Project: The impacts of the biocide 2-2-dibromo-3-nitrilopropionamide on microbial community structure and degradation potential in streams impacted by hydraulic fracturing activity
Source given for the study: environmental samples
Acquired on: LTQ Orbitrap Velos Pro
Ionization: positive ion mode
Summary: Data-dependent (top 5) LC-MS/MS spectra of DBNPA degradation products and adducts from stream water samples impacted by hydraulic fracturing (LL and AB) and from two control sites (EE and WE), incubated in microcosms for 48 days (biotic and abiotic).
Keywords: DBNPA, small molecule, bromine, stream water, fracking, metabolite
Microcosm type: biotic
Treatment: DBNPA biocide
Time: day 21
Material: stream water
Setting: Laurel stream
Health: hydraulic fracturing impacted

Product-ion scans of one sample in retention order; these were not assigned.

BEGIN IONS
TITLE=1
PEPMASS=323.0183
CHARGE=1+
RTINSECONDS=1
223.0394 7
251.0343 60
295.0242 80
304.0246 50
305.0280 10
323.0191 100
END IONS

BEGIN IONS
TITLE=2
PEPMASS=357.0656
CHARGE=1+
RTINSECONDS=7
266.9997 50
267.9992 65
268.9961 100
269.9782 6
270.9753 10
285.0102 30
286.0099 40
287.0067 61
340.0394 6
341.0357 11
END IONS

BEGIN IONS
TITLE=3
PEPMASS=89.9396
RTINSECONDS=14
59.9375 10
66.0440 12
66.9697 10
76.9145 11
77.9987 78
78.9990 100
83.9968 66
86.9569 12
87.0041 22
87.0525 11
88.0044 88
END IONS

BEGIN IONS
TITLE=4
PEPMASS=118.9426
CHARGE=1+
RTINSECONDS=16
51.0693 61
56.9034 100
61.9097 67
61.9533 84
63.8869 66
70.9511 68
79.9724 90
83.9297 79
100.9324 92
END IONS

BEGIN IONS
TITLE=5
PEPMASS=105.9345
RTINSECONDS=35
68.8955 17
74.0400 16
78.9288 16
87.9446 100
END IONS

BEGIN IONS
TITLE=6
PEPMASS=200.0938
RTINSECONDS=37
108.0444 100
119.9510 13
171.0917 6
172.0997 5
184.0758 10
END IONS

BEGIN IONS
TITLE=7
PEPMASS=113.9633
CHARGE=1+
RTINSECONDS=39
53.8964 83
55.9965 78
57.9682 81
65.0686 89
74.8996 100
90.9452 93
96.1348 89
END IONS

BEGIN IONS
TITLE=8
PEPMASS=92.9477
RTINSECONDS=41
63.0415 49
64.0832 54
67.0593 47
78.8959 59
82.0175 100
END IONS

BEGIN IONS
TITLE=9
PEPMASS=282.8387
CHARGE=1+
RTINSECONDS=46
119.9435 4
119.9511 22
264.8292 100
265.0608 5
266.0197 21
267.0165 18
282.8397 79
END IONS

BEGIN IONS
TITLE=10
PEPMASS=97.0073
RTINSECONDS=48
74.9687 5
75.0638 7
78.9970 100
97.0075 12
END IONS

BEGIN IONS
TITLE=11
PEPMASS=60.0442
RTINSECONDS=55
50.2107 89
56.6522 85
57.2505 80
57.7058 100
END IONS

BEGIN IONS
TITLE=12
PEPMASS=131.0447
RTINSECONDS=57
102.9482 9
112.9559 100
119.9510 41
120.0235 5
END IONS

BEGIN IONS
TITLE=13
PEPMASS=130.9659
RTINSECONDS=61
102.9482 5
112.9559 100
119.9510 17
120.0236 24
130.9665 55
END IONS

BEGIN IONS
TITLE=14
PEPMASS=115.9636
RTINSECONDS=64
57.0211 57
57.0398 64
58.0454 67
66.9491 73
73.0483 72
88.0755 71
102.9481 100
104.1000 63
105.9782 69
109.0540 68
END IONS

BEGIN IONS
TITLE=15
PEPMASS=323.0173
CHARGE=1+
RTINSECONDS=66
223.0394 6
251.0343 53
295.0241 70
304.0246 40
305.0280 8
323.0191 100
END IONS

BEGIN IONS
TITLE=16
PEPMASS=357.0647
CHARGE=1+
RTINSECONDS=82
119.9511 4
266.9996 46
267.9991 54
268.9960 100
269.9781 5
270.9752 10
285.0102 27
286.0098 32
287.0066 63
340.0390 5
341.0356 10
END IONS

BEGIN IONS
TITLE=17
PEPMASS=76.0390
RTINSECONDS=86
50.4649 36
52.7455 28
54.1339 30
57.6691 29
58.2388 29
59.0366 100
60.1127 29
63.8778 32
66.6060 30
66.7612 30
69.7350 36
72.0210 31
END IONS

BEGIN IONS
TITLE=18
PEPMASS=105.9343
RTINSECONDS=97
61.0560 15
73.9447 24
87.9445 100
91.0552 19
103.0367 15
END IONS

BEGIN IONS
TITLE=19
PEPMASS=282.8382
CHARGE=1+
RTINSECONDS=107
119.9510 27
119.9753 5
264.8289 100
266.0192 24
266.9988 5
267.0160 14
282.8394 79
END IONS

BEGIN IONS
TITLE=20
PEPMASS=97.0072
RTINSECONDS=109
51.0896 14
54.8099 13
57.4785 18
62.8455 15
63.2782 14
63.6175 14
68.0237 13
68.3675 15
68.5656 13
69.5638 15
69.5908 13
69.6974 20
72.3437 15
78.9969 100
79.3265 17
84.5163 13
86.9850 13
87.2411 13
89.8550 13
END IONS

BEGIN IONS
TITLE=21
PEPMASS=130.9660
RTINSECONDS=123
112.9559 100
119.9510 9
120.0237 6
130.9665 47
END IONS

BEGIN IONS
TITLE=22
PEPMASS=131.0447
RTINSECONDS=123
112.9559 100
119.9510 10
120.0236 6
END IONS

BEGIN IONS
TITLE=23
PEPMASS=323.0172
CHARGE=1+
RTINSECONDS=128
223.0392 7
251.0341 59
295.0240 79
304.0244 46
305.0278 10
323.0189 100
END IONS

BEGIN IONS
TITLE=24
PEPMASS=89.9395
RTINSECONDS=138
68.9935 32
71.0610 17
77.9987 100
78.9989 98
82.9967 37
83.9968 46
87.0040 56
88.0042 97
END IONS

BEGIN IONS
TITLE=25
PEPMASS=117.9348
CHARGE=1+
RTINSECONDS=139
65.0658 19
73.0117 21
85.9452 42
99.9352 100
99.9489 30
105.9345 31
END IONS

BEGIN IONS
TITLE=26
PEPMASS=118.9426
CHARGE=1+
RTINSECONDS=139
54.0147 79
62.0391 100
67.0182 86
82.0136 92
117.0323 83
END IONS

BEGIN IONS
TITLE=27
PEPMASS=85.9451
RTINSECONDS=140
50.3201 83
52.5501 79
52.7916 89
53.0708 83
55.1762 73
56.3224 84
57.2625 86
57.4839 75
57.5543 77
58.4324 82
62.1418 90
70.9097 94
71.5266 100
76.1564 82
76.2964 77
81.8527 79
END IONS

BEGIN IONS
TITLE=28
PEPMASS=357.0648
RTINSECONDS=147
266.9992 34
267.9986 31
268.9956 100
270.9749 9
285.0097 22
286.0093 20
287.0061 58
324.0266 5
341.0352 10
END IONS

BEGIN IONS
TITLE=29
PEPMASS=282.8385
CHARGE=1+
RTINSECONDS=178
119.9510 34
120.0237 5
264.8289 100
265.0611 5
266.0194 28
267.0160 20
282.8394 90
END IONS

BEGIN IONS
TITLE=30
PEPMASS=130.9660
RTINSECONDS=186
102.9483 5
112.9560 100
119.9511 14
130.9666 46
END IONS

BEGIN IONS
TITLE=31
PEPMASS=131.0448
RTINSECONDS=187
102.9482 5
112.9560 100
119.9511 19
120.0239 5
END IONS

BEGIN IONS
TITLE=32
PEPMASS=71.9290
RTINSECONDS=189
52.4505 71
53.0441 76
53.3994 70
60.4801 73
62.6109 92
65.4510 82
65.9688 96
69.6387 100
END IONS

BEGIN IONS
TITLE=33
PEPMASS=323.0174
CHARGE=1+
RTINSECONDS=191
223.0394 6
251.0344 54
295.0242 73
304.0247 46
305.0281 10
323.0192 100
END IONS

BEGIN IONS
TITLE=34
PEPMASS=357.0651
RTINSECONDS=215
119.9512 5
266.9997 33
267.9991 24
268.9961 100
270.9752 9
285.0103 20
286.0097 15
287.0066 59
341.0358 11
END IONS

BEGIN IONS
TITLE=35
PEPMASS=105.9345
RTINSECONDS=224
63.8991 8
72.0645 8
73.9448 15
80.0098 8
87.9446 100
END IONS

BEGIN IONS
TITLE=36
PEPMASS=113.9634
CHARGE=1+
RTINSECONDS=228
61.9230 49
65.8836 48
72.8759 54
75.0136 48
87.9173 45
88.9698 53
90.9446 50
102.9482 100
105.9345 84
END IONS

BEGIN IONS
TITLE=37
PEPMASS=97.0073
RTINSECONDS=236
54.9045 6
58.9854 7
78.9970 100
83.0823 6
83.1046 7
87.9655 15
88.8850 7
91.0567 6
97.0077 13
END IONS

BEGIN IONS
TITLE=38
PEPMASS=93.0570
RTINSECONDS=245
61.0840 59
73.0124 85
77.8783 55
79.0303 56
80.9956 100
82.0176 90
END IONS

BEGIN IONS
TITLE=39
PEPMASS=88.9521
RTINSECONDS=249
63.0302 20
65.0770 18
71.9560 19
72.0444 57
72.1025 15
76.9194 20
77.9988 100
82.9965 81
87.0041 53
END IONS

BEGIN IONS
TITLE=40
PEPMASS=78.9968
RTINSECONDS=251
54.6246 77
56.2916 89
56.9357 95
58.6678 100
60.6521 75
60.9987 80
61.4808 97
62.9984 87
70.6926 85
70.7755 88
71.4256 81
75.4436 90
END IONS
